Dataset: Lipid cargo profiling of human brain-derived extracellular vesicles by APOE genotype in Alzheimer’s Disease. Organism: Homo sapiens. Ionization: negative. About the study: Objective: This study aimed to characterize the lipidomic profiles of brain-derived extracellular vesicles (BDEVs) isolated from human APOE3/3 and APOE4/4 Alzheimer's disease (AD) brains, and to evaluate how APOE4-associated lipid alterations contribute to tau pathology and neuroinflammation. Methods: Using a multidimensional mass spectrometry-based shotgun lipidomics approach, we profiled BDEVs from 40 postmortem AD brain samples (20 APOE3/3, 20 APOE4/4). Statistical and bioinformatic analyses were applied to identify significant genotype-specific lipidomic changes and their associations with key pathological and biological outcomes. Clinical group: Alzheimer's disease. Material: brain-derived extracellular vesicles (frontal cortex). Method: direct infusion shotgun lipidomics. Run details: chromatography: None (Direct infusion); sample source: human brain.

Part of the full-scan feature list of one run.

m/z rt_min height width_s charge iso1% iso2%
830.520 2.76 3.7e4 12 - - -
914.586 2.76 3.3e4 19 - - -
886.510 2.76 3.2e4 4 - - -
851.528 2.76 3.2e4 4 - - -
840.533 2.76 7.6e4 9 - - -
784.513 2.76 6.5e4 7 - - -
643.556 2.76 5.8e4 24 - - -
650.368 2.76 4.5e4 8 - - -
581.373 2.76 4.5e4 10 - - -
876.590 2.76 3.9e4 16 - - -
850.524 2.78 4.2e4 14 - - -
971.945 2.78 3.2e4 8 - - -
782.569 2.79 3.4e4 12 - - -
710.953 2.79 3.1e4 3 - - -
608.321 2.79 3.1e4 9 - - -
832.645 2.80 3.9e4 12 - - -
627.477 2.80 3.8e4 3 - - -
781.538 2.80 3.2e4 13 - - -
794.952 2.81 3.6e4 16 - - -
763.527 2.81 3.5e4 16 - - -
765.553 2.81 3.3e4 3 - - -
661.536 2.81 3.0e4 3 - - -
752.502 2.81 2.9e4 14 - - -
874.584 2.81 2.8e4 4 - - -
822.634 2.83 2.8e4 3 - - -
558.407 2.83 2.7e4 7 - - -
818.490 2.83 3.2e4 5 - - -
939.838 2.83 3.1e4 8 - - -
818.629 2.83 3.0e4 3 - - -
655.564 2.83 2.9e4 9 - - -
886.655 2.84 3.0e4 5 - - -
570.466 2.84 2.6e4 5 - - -
682.508 2.84 2.4e4 7 - - -
830.593 2.84 1.6e4 5 - - -
627.533 2.85 3.2e4 6 - - -
843.633 2.86 5.0e4 13 - - -
711.627 2.86 2.8e4 5 - - -
644.559 2.86 2.6e4 3 - - -
729.565 2.86 2.5e4 4 - - -
692.379 2.86 2.4e4 5 - - -
902.936 2.86 2.4e4 12 - - -
692.945 2.87 2.4e4 4 - - -
565.334 2.89 2.4e4 3 - - -
736.990 2.91 2.8e4 8 - - -
580.363 2.93 3.0e4 12 - - -
751.530 2.93 2.3e4 4 - - -
930.636 2.94 6.1e4 7 - - -
917.542 2.94 4.9e4 4 - - -
866.521 2.94 3.4e4 3 - - -
828.578 2.94 3.3e4 12 - - -
859.629 2.94 3.2e4 6 - - -
694.957 2.94 3.1e4 9 - - -
799.567 2.94 3.0e4 7 - - -
868.609 2.94 2.9e4 13 - - -
827.521 2.94 2.8e4 15 - - -
557.322 2.94 2.8e4 16 - - -
603.477 2.94 2.8e4 13 - - -
736.488 2.94 2.7e4 6 - - -
594.882 2.94 2.6e4 7 - - -
769.572 2.94 2.6e4 7 - - -
805.543 2.94 2.2e4 8 - - -
729.564 2.94 2.2e4 4 - - -
790.538 2.95 7.3e4 6 - - -
781.574 2.95 4.9e4 4 - - -
685.611 2.95 3.6e4 14 - - -
807.538 2.95 3.6e4 4 - - -
772.536 2.95 3.2e4 9 - - -
818.491 2.95 3.2e4 6 - - -
872.532 2.95 3.0e4 11 - - -
654.364 2.95 2.9e4 9 - - -
899.513 2.95 2.7e4 9 - - -
822.635 2.95 2.6e4 5 - - -
877.656 2.95 2.6e4 5 - - -
860.534 2.95 2.5e4 6 - - -
902.546 2.95 2.5e4 8 - - -
796.563 2.96 5.2e4 7 - - -
855.506 2.96 2.8e4 4 - - -
601.324 2.97 2.4e4 14 - - -
558.407 2.97 2.3e4 3 - - -
728.527 2.98 2.8e4 12 - - -
874.840 2.98 2.1e4 5 - - -
811.570 2.99 2.8e4 8 - - -
558.315 2.99 2.3e4 9 - - -
564.586 2.99 2.3e4 4 - - -
701.495 3.00 4.4e4 7 - - -
559.954 3.01 3.2e4 5 - - -
827.494 3.01 2.6e4 2 - - -
609.951 3.01 2.3e4 3 - - -
624.353 3.01 2.2e4 3 - - -
588.332 3.01 2.1e4 4 - - -
751.530 3.01 2.0e4 5 - - -
736.406 3.01 1.9e4 4 - - -
581.329 3.03 2.1e4 3 - - -
686.859 3.03 1.9e4 3 - - -
870.551 3.04 2.5e4 7 - - -
782.569 3.06 2.7e4 11 - - -
604.517 3.07 4.3e4 12 - - -
794.568 3.07 3.6e4 7 - - -
698.472 3.07 2.7e4 15 - - -
630.208 3.07 2.2e4 5 - - -
910.941 3.08 3.8e4 13 - - -
658.239 3.08 3.4e4 16 - - -
609.951 3.08 3.1e4 4 - - -
769.572 3.08 2.8e4 3 - - -
711.627 3.08 2.3e4 3 - - -
828.539 3.08 2.2e4 6 - - -
971.946 3.09 3.2e4 4 - - -
871.951 3.09 2.9e4 5 - - -
622.374 3.09 2.9e4 7 - - -
830.520 3.09 2.9e4 9 - - -
740.013 3.09 2.9e4 4 - - -
627.533 3.09 2.8e4 3 - - -
939.837 3.09 2.8e4 8 - - -
752.501 3.09 2.5e4 3 - - -
723.982 3.10 3.8e4 11 - - -
582.380 3.10 3.6e4 13 - - -
692.944 3.10 3.2e4 14 - - -
558.407 3.10 2.8e4 7 - - -
872.641 3.10 2.0e4 6 - - -
642.947 3.11 2.7e4 4 - - -
827.521 3.13 2.5e4 3 - - -
698.605 3.14 3.4e4 8 - - -
792.939 3.16 3.3e4 31 - - -
908.927 3.16 2.3e4 5 - - -
862.610 3.17 8.0e4 4 1 46 -
806.534 3.17 7.8e4 6 - - -
821.632 3.17 7.6e4 4 - - -
842.629 3.17 7.4e4 6 - - -
787.570 3.17 7.3e4 4 - - -
810.565 3.17 7.3e4 6 1 50 -
700.486 3.17 7.2e4 4 2 79 -
826.559 3.17 7.2e4 4 - - -
838.526 3.17 7.0e4 6 - - -
812.583 3.17 7.0e4 4 - - -
602.520 3.17 6.9e4 6 - - -
843.597 3.17 6.9e4 9 - - -
562.589 3.17 6.6e4 5 - - -
715.508 3.17 6.3e4 10 - - -
594.342 3.17 6.0e4 4 - - -
781.538 3.17 6.0e4 4 - - -
771.519 3.17 5.8e4 4 - - -
818.549 3.17 5.7e4 4 - - -
772.536 3.17 5.7e4 5 - - -
837.584 3.17 5.5e4 4 - - -
850.525 3.17 5.3e4 7 1 81 -
641.351 3.17 5.3e4 9 - - -
760.552 3.17 5.3e4 11 - - -
670.592 3.17 5.2e4 7 - - -
974.791 3.17 5.2e4 4 - - -
634.337 3.17 5.1e4 9 - - -
595.890 3.17 5.0e4 8 - - -
886.655 3.17 4.9e4 6 - - -
744.520 3.17 4.9e4 13 - - -
788.583 3.17 4.8e4 4 - - -
711.982 3.17 4.6e4 16 - - -
784.512 3.17 4.6e4 4 - - -
652.384 3.17 4.5e4 6 - - -
599.529 3.17 4.5e4 10 - - -
837.624 3.17 4.4e4 5 - - -
703.521 3.17 4.4e4 3 - - -
868.609 3.17 4.4e4 7 - - -
668.379 3.17 4.1e4 5 - - -
859.534 3.17 4.0e4 13 - - -
846.505 3.17 3.8e4 7 - - -
856.645 3.17 3.8e4 4 - - -
891.607 3.17 3.8e4 8 - - -
877.656 3.17 3.7e4 5 - - -
682.575 3.17 3.6e4 6 - - -
570.466 3.17 3.6e4 3 - - -
871.952 3.17 3.5e4 18 - - -
880.611 3.17 3.5e4 4 - - -
677.493 3.17 3.5e4 9 - - -
986.937 3.17 3.3e4 15 - - -
823.566 3.17 4.6e4 9 - - -
800.510 3.18 8.0e4 4 - - -
809.517 3.18 6.5e4 4 - - -
873.680 3.18 5.7e4 4 - - -
949.531 3.18 5.5e4 5 - - -
694.475 3.18 5.2e4 5 - - -
580.364 3.18 5.1e4 4 - - -
819.537 3.18 4.8e4 4 - - -
751.530 3.18 4.4e4 5 - - -
724.530 3.18 3.8e4 14 - - -
588.332 3.18 3.5e4 6 - - -
709.442 3.18 3.3e4 7 - - -
740.538 3.18 3.0e4 5 - - -
659.948 3.18 2.9e4 4 - - -
741.473 3.18 2.7e4 5 - - -
905.658 3.19 8.1e4 4 - - -
942.810 3.19 8.1e4 4 - - -
631.489 3.19 6.3e4 4 - - -
742.498 3.19 6.1e4 7 - - -
796.516 3.19 5.4e4 4 - - -
910.467 3.19 4.5e4 12 - - -
558.314 3.19 3.8e4 7 - - -
872.531 3.19 3.7e4 7 - - -
559.954 3.19 2.9e4 5 - - -
781.574 3.20 5.4e4 14 - - -
608.321 3.20 4.0e4 12 - - -
902.936 3.20 3.7e4 4 - - -
